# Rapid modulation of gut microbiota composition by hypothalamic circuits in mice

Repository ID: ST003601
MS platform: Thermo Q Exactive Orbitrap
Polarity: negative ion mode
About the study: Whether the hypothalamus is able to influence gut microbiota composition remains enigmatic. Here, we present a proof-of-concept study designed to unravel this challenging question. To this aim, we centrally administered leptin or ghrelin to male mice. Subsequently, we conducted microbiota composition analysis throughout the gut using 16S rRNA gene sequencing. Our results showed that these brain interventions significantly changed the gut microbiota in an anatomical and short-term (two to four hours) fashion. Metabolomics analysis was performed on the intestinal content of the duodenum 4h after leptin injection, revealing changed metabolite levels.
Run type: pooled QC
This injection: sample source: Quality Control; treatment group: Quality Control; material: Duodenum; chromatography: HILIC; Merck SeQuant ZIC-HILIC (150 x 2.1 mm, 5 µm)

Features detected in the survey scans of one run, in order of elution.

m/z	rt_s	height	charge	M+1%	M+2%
187.0038	309	2.4e5	-	-	-
257.0527	309	2.0e5	-	-	-
197.0324	309	1.8e5	-	-	-
91.9905	309	1.7e5	-	-	-
664.3033	309	1.6e5	-	-	-
183.0007	309	1.2e5	-	-	-
189.0006	309	9.2e4	-	-	-
108.0213	309	7.8e4	-	-	-
362.1031	309	7.7e4	-	-	-
265.0189	309	7.3e4	-	-	-
183.0551	309	6.7e4	-	-	-
137.0256	309	4.7e4	-	-	-
453.3056	309	4.5e4	-	-	-
714.5102	309	3.9e4	-	-	-
188.0107	309	2.8e4	-	-	-
229.0098	312	8.1e4	-	-	-
158.0469	312	6.1e4	-	-	-
239.9975	312	5.1e4	-	-	-
187.0986	312	4.9e4	-	-	-
780.2049	312	3.9e4	-	-	-
174.0135	316	3.2e5	-	-	-
136.0527	316	7.2e4	-	-	-
155.0474	316	6.2e4	-	-	-
447.1351	316	4.0e4	-	-	-
444.3335	319	2.5e5	-	-	-
236.0529	319	6.9e4	-	-	-
188.0936	319	4.0e4	-	-	-
163.0623	322	1.8e5	-	-	-
138.8614	322	3.5e4	-	-	-
180.0344	322	3.4e4	-	-	-
277.9979	322	2.7e4	-	-	-
706.3134	325	1.1e5	1	42	-
90.9936	325	6.0e4	-	-	-
453.2858	325	3.1e4	-	-	-
145.0154	329	4.1e5	-	-	-
168.9822	329	1.5e5	-	-	-
325.2388	329	2.9e4	-	-	-
185.0575	332	5.1e4	-	-	-
193.0184	332	4.7e4	-	-	-
178.0270	332	2.5e4	-	-	-
293.9743	335	3.2e4	-	-	-
514.3169	338	5.0e5	-	-	-
513.9673	338	7.4e4	-	-	-
325.1844	338	4.0e4	-	-	-
375.2757	338	3.2e4	-	-	-
128.6999	338	2.9e4	-	-	-
514.2222	342	1.1e5	-	-	-
498.2498	342	5.0e4	-	-	-
71.7952	342	3.4e4	-	-	-
128.5745	345	4.4e5	-	-	-
128.8252	345	1.1e5	-	-	-
357.0799	348	7.3e5	-	-	-
91.0016	348	6.0e5	-	-	-
473.1455	348	2.4e5	1	35	-
556.3325	348	1.3e5	-	-	-
547.2932	348	9.1e4	-	-	-
408.0909	351	1.6e5	-	-	-
189.0048	351	1.1e5	-	-	-
91.0165	351	3.7e4	-	-	-
151.9999	351	3.4e4	-	-	-
79.9552	351	3.2e4	-	-	-
286.0026	354	4.9e5	-	-	-
128.0705	354	2.4e5	-	-	-
91.9904	354	1.1e5	-	-	-
137.0003	354	4.1e4	-	-	-
172.0624	354	2.2e4	-	-	-
232.9766	358	9.4e4	-	-	-
73.9708	361	4.7e4	-	-	-
91.0185	361	4.6e4	-	-	-
172.0988	361	3.7e4	-	-	-
122.0261	361	3.5e4	-	-	-
158.0105	361	3.2e4	-	-	-
175.0258	364	5.6e5	-	-	-
147.0310	364	4.1e5	-	-	-
231.9319	364	3.3e5	-	-	-
160.8431	364	3.2e5	-	-	-
169.0516	364	3.1e5	-	-	-
162.8402	364	2.9e5	-	-	-
236.0052	364	2.0e5	-	-	-
83.0256	364	1.7e5	-	-	-
154.9998	364	1.6e5	-	-	-
211.0021	364	1.5e5	-	-	-
325.0410	364	1.5e5	-	-	-
96.0099	364	1.4e5	-	-	-
111.0101	364	1.2e5	-	-	-
164.8372	364	1.1e5	-	-	-
134.8959	364	7.9e4	-	-	-
145.0518	364	7.5e4	-	-	-
204.0340	364	7.2e4	-	-	-
165.0315	364	6.6e4	-	-	-
205.0359	364	6.4e4	-	-	-
72.9933	364	6.3e4	-	-	-
208.9863	364	6.1e4	-	-	-
126.0210	364	6.0e4	-	-	-
124.0165	364	5.7e4	-	-	-
164.0478	364	5.7e4	-	-	-
114.0209	364	5.6e4	-	-	-
139.0049	364	5.2e4	-	-	-
140.0114	364	5.1e4	-	-	-
155.8754	364	5.0e4	-	-	-
138.8614	364	4.8e4	-	-	-
116.9085	364	4.7e4	-	-	-
137.0368	364	4.6e4	-	-	-
140.0365	364	4.4e4	-	-	-
136.0527	364	3.8e4	-	-	-
156.0676	364	3.8e4	-	-	-
117.0570	364	3.7e4	-	-	-
453.2853	364	3.7e4	-	-	-
163.0623	364	3.6e4	-	-	-
126.9063	364	3.4e4	-	-	-
191.9949	364	3.4e4	-	-	-
228.9005	364	2.8e4	-	-	-
91.0073	368	7.1e5	-	-	-
239.0443	368	6.3e5	-	-	-
115.0050	368	6.2e5	-	-	-
134.8662	368	6.0e5	-	-	-
528.2628	368	3.6e5	-	-	-
149.0465	368	3.2e5	-	-	-
173.0576	368	2.9e5	-	-	-
136.8644	368	2.7e5	-	-	-
71.0139	368	2.4e5	-	-	-
99.0096	368	2.1e5	-	-	-
142.9998	368	1.5e5	-	-	-
170.9438	368	1.2e5	-	-	-
119.0362	368	8.4e4	-	-	-
118.9054	368	7.2e4	-	-	-
138.0209	368	7.1e4	-	-	-
229.0099	368	6.7e4	-	-	-
138.0321	368	6.5e4	-	-	-
177.0416	368	6.0e4	-	-	-
109.0420	368	5.3e4	-	-	-
185.0574	368	4.6e4	-	-	-
131.0726	368	4.3e4	-	-	-
92.9755	368	4.1e4	-	-	-
375.2756	368	4.0e4	-	-	-
743.5450	368	3.9e4	-	-	-
190.9296	368	3.8e4	-	-	-
110.0261	368	3.7e4	-	-	-
136.0164	368	3.6e4	-	-	-
153.0317	368	3.6e4	-	-	-
265.1477	368	3.4e4	-	-	-
718.3610	371	4.8e5	-	-	-
555.2739	371	3.4e5	-	-	-
706.3140	371	2.6e5	1	45	-
183.0053	371	1.1e5	-	-	-
337.0392	371	7.9e4	-	-	-
106.0058	371	3.8e4	-	-	-
90.9873	371	2.9e4	-	-	-
194.1043	371	2.9e4	-	-	-
304.2363	371	2.5e4	-	-	-
190.0550	371	2.1e4	-	-	-
199.0386	374	5.7e5	-	-	-
514.3172	374	5.6e5	-	-	-
417.1195	374	4.5e5	-	-	-
762.3888	374	4.5e5	-	-	-
226.0575	374	2.6e5	-	-	-
759.2910	374	1.5e5	-	-	-
159.0321	374	2.9e4	-	-	-
91.0275	377	1.9e5	-	-	-
187.0986	377	3.3e4	-	-	-
144.0314	377	3.1e4	-	-	-
91.0221	377	2.9e4	-	-	-
507.2731	381	2.5e5	-	-	-
509.2886	381	7.9e4	-	-	-
433.2364	381	5.5e4	-	-	-
79.9546	381	3.4e4	-	-	-
164.0726	381	2.6e4	-	-	-
400.2793	381	1.9e4	-	-	-
128.5745	384	4.4e5	-	-	-
90.9808	384	1.7e5	-	-	-
361.1189	384	8.3e4	-	-	-
271.1279	384	7.8e4	-	-	-
513.9669	384	7.2e4	-	-	-
514.5908	384	6.2e4	-	-	-
185.0939	384	3.0e4	-	-	-
158.0582	384	2.8e4	-	-	-
528.2992	387	4.7e5	1	29	-
774.5471	387	3.6e5	1	41	20
216.0995	387	1.5e5	-	-	-
772.5324	387	1.2e5	-	-	-
511.3041	387	8.1e4	-	-	-
778.5784	387	6.4e4	-	-	-
467.3016	387	3.8e4	-	-	-
239.0776	387	2.4e4	-	-	-
311.1687	387	2.3e4	-	-	-
746.5146	390	6.0e5	1	41	28
750.5485	390	4.1e5	1	42	-
508.2218	390	3.9e5	-	-	-
168.9823	390	3.5e5	-	-	-
161.0103	390	2.6e5	-	-	-
183.0054	390	7.9e4	-	-	-
790.5422	394	3.8e5	1	50	-
885.5525	394	3.8e5	1	42	-
722.5147	394	3.6e5	-	-	-
857.5222	394	2.1e5	1	48	-
179.0030	394	2.0e5	-	-	-
762.5115	397	3.3e5	-	-	-
764.5265	397	2.9e5	-	-	-
738.5094	400	7.0e5	1	45	-
740.5242	404	4.3e5	-	-	-
80.9655	404	3.9e5	-	-	-
139.0082	404	3.4e5	-	-	-
714.5100	407	6.9e5	1	46	-
90.9987	407	9.3e4	-	-	-
514.3478	410	2.8e5	-	-	-
861.5532	410	2.7e5	1	65	-
833.5204	413	5.2e5	1	45	-
128.8252	413	3.4e5	-	-	-
513.9756	413	2.6e5	-	-	-
514.6052	413	1.8e5	-	-	-
271.1267	413	1.3e5	-	-	-
498.2497	413	7.7e4	-	-	-
403.3070	413	4.9e4	-	-	-
80.9752	417	6.7e5	-	-	-
496.2714	417	1.8e5	-	-	-
79.9553	417	6.7e4	-	-	-
79.9567	417	6.3e4	-	-	-
90.9895	417	3.7e4	-	-	-
111.0099	420	6.9e5	-	-	-
706.3137	420	6.2e5	1	39	-
218.0496	420	2.4e5	-	-	-
91.9912	420	1.3e5	-	-	-
73.0296	420	4.9e4	-	-	-
528.2629	423	6.8e5	1	35	-
91.0274	423	2.3e5	-	-	-
182.9970	423	1.8e5	-	-	-
248.0800	423	1.7e5	-	-	-
433.2362	423	5.2e4	-	-	-
118.0173	423	4.8e4	-	-	-
136.0357	423	4.0e4	-	-	-
100.9345	423	3.4e4	-	-	-
229.0865	423	2.8e4	-	-	-
320.9601	426	6.4e5	-	-	-
208.9864	426	6.1e5	-	-	-
134.8664	426	6.0e5	-	-	-
71.0139	426	4.6e5	-	-	-
383.0470	426	4.2e5	-	-	-
297.0463	426	4.2e5	-	-	-
342.2401	426	3.8e5	-	-	-
135.9722	426	3.8e5	-	-	-
365.0364	426	3.6e5	-	-	-
210.9839	426	3.0e5	-	-	-
257.0780	426	2.9e5	-	-	-
66.0098	426	2.7e5	-	-	-
230.9984	426	2.7e5	-	-	-
136.8644	426	2.6e5	-	-	-
83.0143	426	2.1e5	-	-	-
263.0407	426	1.7e5	-	-	-
276.0359	426	1.7e5	-	-	-
723.4804	426	1.6e5	2	84	-
292.0309	426	1.2e5	-	-	-
337.0413	426	1.1e5	-	-	-
354.9211	426	1.1e5	-	-	-
63.5051	426	8.6e4	-	-	-
409.2365	426	7.7e4	-	-	-
255.0126	426	7.6e4	-	-	-
780.2581	426	3.9e4	-	-	-
127.0527	426	3.3e4	-	-	-
221.0307	430	2.7e5	-	-	-
130.9312	430	1.7e5	-	-	-
147.0309	430	1.6e5	-	-	-
228.9825	430	1.6e5	-	-	-
96.0100	430	1.4e5	-	-	-
352.9245	430	1.2e5	-	-	-
250.0028	430	1.1e5	-	-	-
183.0052	430	1.1e5	-	-	-
144.9246	430	9.0e4	-	-	-
437.2676	430	8.3e4	-	-	-
374.2119	430	8.0e4	-	-	-
139.0049	430	7.0e4	-	-	-
140.0365	430	6.8e4	-	-	-
84.9437	430	5.9e4	-	-	-
137.9878	430	4.4e4	-	-	-
366.9852	430	3.4e4	-	-	-
286.1406	430	3.3e4	-	-	-
178.8163	433	6.7e5	-	-	-
176.8183	433	4.1e5	-	-	-
180.8140	433	3.3e5	-	-	-
252.9353	433	3.3e5	-	-	-
182.9828	433	3.0e5	-	-	-
182.9980	433	2.3e5	-	-	-
90.9819	433	1.8e5	-	-	-
135.0197	433	1.8e5	-	-	-
168.0149	433	1.6e5	-	-	-
78.9169	433	1.1e5	-	-	-
100.0049	433	1.0e5	-	-	-
171.0786	433	8.5e4	-	-	-
340.2246	433	8.1e4	-	-	-
124.0165	433	7.6e4	-	-	-
194.0831	433	6.9e4	-	-	-
116.9085	433	6.8e4	-	-	-
109.0420	433	6.7e4	-	-	-
73.9708	433	6.0e4	-	-	-
159.0319	433	5.1e4	-	-	-
182.0468	433	4.2e4	-	-	-
254.9511	436	7.4e5	-	-	-
124.9256	436	6.7e5	-	-	-
256.9490	436	6.2e5	-	-	-
834.5301	436	5.0e5	1	53	-
254.9334	436	2.9e5	-	-	-
138.0321	436	8.5e4	-	-	-
183.0009	436	8.1e4	-	-	-
137.0256	436	6.8e4	-	-	-
134.0505	436	4.9e4	-	-	-
450.2857	436	3.3e4	-	-	-
68.9958	440	6.6e5	-	-	-
199.9974	440	5.2e5	2	13	-
187.0386	440	3.3e5	-	-	-
214.0575	440	2.4e5	-	-	-
241.9803	440	1.6e5	-	-	-
146.0471	440	1.6e5	-	-	-
152.9875	440	1.0e5	-	-	-
189.0359	440	8.9e4	-	-	-
287.6115	440	8.8e4	-	-	-
218.1039	440	6.9e4	-	-	-
592.3641	440	6.1e4	-	-	-
196.0293	443	3.1e5	-	-	-
328.2245	443	2.9e5	-	-	-
172.0262	443	2.2e5	-	-	-
315.0394	443	2.1e5	-	-	-
279.2330	443	1.8e5	1	18	-
399.2755	443	1.7e5	1	36	-
154.0158	443	1.6e5	-	-	-
190.0552	443	1.4e5	-	-	-
133.0207	443	1.3e5	-	-	-
177.0414	443	9.2e4	-	-	-
118.9054	443	8.9e4	-	-	-
187.0985	443	8.6e4	-	-	-
178.0520	443	8.3e4	-	-	-
327.2332	443	7.7e4	-	-	-
133.0519	443	7.7e4	-	-	-
325.2387	443	7.6e4	-	-	-
293.1756	443	6.5e4	-	-	-
375.2757	443	6.0e4	-	-	-
311.1685	443	5.9e4	-	-	-
178.9782	443	5.7e4	-	-	-
84.9912	443	5.4e4	-	-	-
325.1845	443	4.5e4	-	-	-
143.0362	443	4.3e4	-	-	-
182.9243	443	4.1e4	-	-	-
158.0582	443	4.0e4	-	-	-
304.2360	443	3.9e4	-	-	-
73.0297	446	4.9e5	-	-	-
130.0522	446	3.9e5	-	-	-
75.0090	446	3.4e5	-	-	-
149.0465	446	3.3e5	-	-	-
503.1779	446	3.3e5	-	-	-
103.0048	446	3.0e5	-	-	-
150.0363	446	2.9e5	-	-	-
160.0448	446	2.9e5	-	-	-
131.0362	446	2.7e5	-	-	-
116.0367	446	2.5e5	-	-	-
172.0989	446	2.2e5	-	-	-
113.9902	446	1.7e5	-	-	-
205.0360	446	1.6e5	-	-	-
145.0518	446	1.5e5	-	-	-
161.0104	446	1.1e5	-	-	-
84.0097	446	1.0e5	-	-	-
159.0674	446	9.6e4	-	-	-
126.9063	446	9.2e4	-	-	-
160.0627	446	9.2e4	-	-	-
63.9926	446	8.4e4	-	-	-
113.0006	446	8.3e4	-	-	-
69.0095	446	6.6e4	-	-	-
265.1477	446	5.2e4	-	-	-
136.0528	446	5.1e4	-	-	-
148.0251	446	5.1e4	-	-	-
114.0209	446	5.0e4	-	-	-
173.0830	446	4.5e4	-	-	-
266.0879	449	5.8e5	-	-	-
256.0594	449	3.6e5	-	-	-
169.0517	449	3.4e5	-	-	-
213.0078	449	1.2e5	-	-	-
155.8754	449	9.6e4	-	-	-
72.9933	449	8.4e4	-	-	-
162.9836	449	8.0e4	-	-	-
144.9930	449	7.4e4	-	-	-
142.9830	449	6.2e4	-	-	-
245.0070	449	5.9e4	-	-	-
122.0261	449	5.8e4	-	-	-
116.9299	449	3.9e4	-	-	-
383.0468	449	3.3e4	-	-	-
185.0574	449	3.2e4	-	-	-
325.1077	453	4.3e5	-	-	-
154.9998	453	3.6e5	-	-	-
83.0256	453	2.3e5	-	-	-
425.2773	453	1.8e5	-	-	-
160.8431	453	1.6e5	-	-	-
207.9948	453	1.6e5	-	-	-
138.0209	453	1.1e5	-	-	-
226.9854	453	9.1e4	-	-	-
326.2087	453	5.4e4	-	-	-
354.9215	453	4.8e4	-	-	-
164.0477	453	4.6e4	-	-	-
187.0388	456	4.7e5	-	-	-
225.0080	456	3.5e5	-	-	-
162.8403	456	1.6e5	-	-	-
137.0368	456	9.5e4	-	-	-
156.0063	456	6.9e4	-	-	-
166.0157	456	6.6e4	-	-	-
